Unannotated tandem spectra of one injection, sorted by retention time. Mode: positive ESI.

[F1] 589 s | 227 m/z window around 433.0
55.0546   100%
210.1490   86%
100.1156   50%
242.1752   47%
369.2386   44%
337.2122   34%
423.2467   29%
228.1597   27%
83.0567   23%
401.2649   18%
111.0442   14%
83.0931   14%
259.2018   14%
227.1756   13%
211.1526   10%
73.0649   10%
370.2420   10%
182.1542   8%
59.0607   8%
100.0792   7%
243.1788   7%
338.2158   6%
424.2501   6%
343.3070   5%
57.0702   5%
82.0726   5%
56.0579   4%
402.2683   4%

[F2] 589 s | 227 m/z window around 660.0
100.1155   100%
182.1541   49%
210.1490   32%
209.1650   21%
83.0931   14%
128.0707   12%
111.0442   11%
55.0546   10%
139.0867   7%
226.1915   6%
101.1178   6%
100.0792   6%
183.1576   6%
140.0708   6%
211.1526   5%
110.0602   4%
112.0758   3%
127.0867   3%
82.0727   3%
227.1756   2%
126.0915   2%
192.1384   2%
98.0999   2%
117.1387   2%

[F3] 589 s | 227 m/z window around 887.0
701.4945   100%
401.2652   44%
210.1492   43%
702.4979   42%
112.8959   36%
89.0659   35%
164.9209   23%
100.1157   19%
423.2470   16%
96.9253   14%
114.8932   14%
128.9537   14%
679.5123   13%
87.0501   13%
402.2686   10%
209.1652   10%
73.0286   9%
703.5012   9%
182.1543   9%
180.8949   9%
133.0861   9%
215.1284   8%
818.4766   7%
717.4664   7%
80.9554   7%
70.0654   7%
680.5161   6%
88.9843   6%

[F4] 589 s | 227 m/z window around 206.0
100.1156   100%
55.0546   25%
91.0596   18%
95.0536   14%
81.0774   11%
79.0592   11%
65.0388   11%
83.0932   10%
67.0545   9%
107.0869   9%
53.0390   8%
95.0900   8%
93.0743   8%
111.0442   7%
105.0713   7%
51.0234   6%
98.9789   6%
101.1179   6%
109.0651   6%
98.9877   6%
122.0966   6%
115.0544   5%
109.1014   5%
121.1014   5%
83.0568   5%
69.0337   5%
116.9861   5%
78.9993   5%

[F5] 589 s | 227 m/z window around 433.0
210.1490   100%
55.0546   91%
242.1752   57%
369.2386   52%
100.1156   50%
337.2122   42%
423.2467   34%
228.1597   32%
83.0567   23%
401.2649   21%
259.2019   17%
111.0442   14%
83.0931   13%
227.1756   13%
211.1526   13%
370.2420   11%
73.0649   10%
243.1788   9%
338.2156   8%
182.1541   7%
59.0607   7%
424.2500   7%
100.0792   6%
402.2682   5%
229.1633   5%
57.0702   5%
343.3070   5%
56.0579   4%

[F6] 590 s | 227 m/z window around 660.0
100.1156   100%
182.1542   47%
210.1491   33%
209.1651   21%
83.0931   14%
111.0442   12%
128.0707   12%
55.0546   11%
139.0868   8%
226.1916   6%
101.1179   6%
140.0708   6%
183.1576   6%
100.0792   5%
211.1526   4%
110.0602   4%
112.0758   3%
127.0868   3%
126.0915   3%
82.0726   3%
227.1757   2%
98.0999   2%
117.1388   2%
192.1385   2%

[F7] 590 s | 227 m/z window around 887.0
701.4949   100%
401.2653   64%
210.1493   45%
702.4982   40%
112.8959   32%
89.0659   31%
164.9209   24%
423.2473   21%
100.1157   20%
402.2686   16%
96.9253   15%
114.8933   14%
128.9537   14%
87.0502   13%
182.1544   12%
679.5128   10%
209.1652   10%
73.0286   10%
703.5016   9%
180.8949   9%
133.0862   9%
111.0444   9%
215.1282   8%
99.0476   8%
80.9554   7%
144.9278   6%
128.0708   6%
818.4766   6%

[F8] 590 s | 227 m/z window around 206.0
100.1156   100%
55.0546   29%
91.0596   18%
95.0536   15%
79.0591   12%
65.0388   12%
81.0774   11%
67.0545   11%
93.0743   9%
83.0932   9%
107.0869   9%
53.0390   9%
95.0900   8%
105.0712   7%
51.0234   7%
98.9877   7%
98.9789   7%
101.1179   6%
111.0442   6%
115.0544   6%
122.0967   6%
109.0650   5%
78.9993   5%
77.0410   5%
69.0701   5%
59.0495   5%
109.1014   5%
55.0182   5%

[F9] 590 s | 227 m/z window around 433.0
210.1490   100%
55.0546   97%
242.1752   59%
369.2386   51%
100.1156   48%
337.2123   41%
423.2469   33%
228.1597   32%
83.0568   23%
401.2650   21%
259.2018   17%
111.0442   14%
83.0931   13%
227.1756   13%
211.1527   12%
370.2421   11%
73.0649   10%
243.1788   9%
424.2503   8%
338.2156   8%
182.1542   8%
59.0607   7%
100.0792   6%
57.0702   5%
402.2683   4%
229.1632   4%
82.0727   4%
343.3070   4%

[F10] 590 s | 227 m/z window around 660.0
100.1156   100%
182.1542   46%
210.1491   34%
209.1651   20%
83.0931   15%
128.0708   13%
111.0442   12%
55.0546   11%
139.0868   7%
101.1179   7%
226.1916   6%
183.1576   6%
140.0708   6%
100.0793   6%
211.1526   5%
110.0602   4%
112.0758   3%
127.0868   3%
126.0915   3%
227.1758   2%
82.0727   2%
192.1385   2%

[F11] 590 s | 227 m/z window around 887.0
701.4947   100%
401.2653   53%
210.1493   47%
702.4981   42%
112.8959   33%
89.0659   33%
164.9209   25%
423.2471   20%
100.1157   19%
96.9253   15%
114.8932   13%
182.1544   13%
128.9538   12%
180.8950   11%
402.2686   11%
87.0502   10%
703.5001   10%
209.1653   10%
679.5132   9%
73.0286   8%
133.0862   8%
215.1285   8%
80.9554   8%
111.0443   7%
717.4651   7%
128.0710   7%
88.9844   7%
144.9277   7%

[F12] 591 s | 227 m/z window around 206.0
100.1156   100%
55.0546   28%
91.0595   18%
95.0536   13%
79.0591   11%
65.0388   11%
83.0932   11%
81.0774   10%
67.0545   10%
93.0743   9%
53.0390   8%
107.0869   7%
98.9789   7%
95.0900   7%
111.0443   6%
105.0713   6%
115.0544   6%
101.1179   6%
109.0650   5%
59.0495   5%
71.0493   5%
51.0234   5%
109.1014   5%
98.9877   5%
121.1014   5%
77.0410   5%
69.0701   5%
122.0966   5%

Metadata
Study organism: Air samples (PM2.5)
Mass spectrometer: Q Exactive HF-X
Preparation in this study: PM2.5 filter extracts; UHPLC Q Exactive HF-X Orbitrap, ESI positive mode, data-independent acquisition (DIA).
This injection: material: PM2.5 air sample; setting: ambient air, Maldives; method: Q Exactive HF-X Orbitrap, ESI positive, DIA
Project: MCOH LC-Orbitrap HRMS ESI+ POC Dataset
Keywords: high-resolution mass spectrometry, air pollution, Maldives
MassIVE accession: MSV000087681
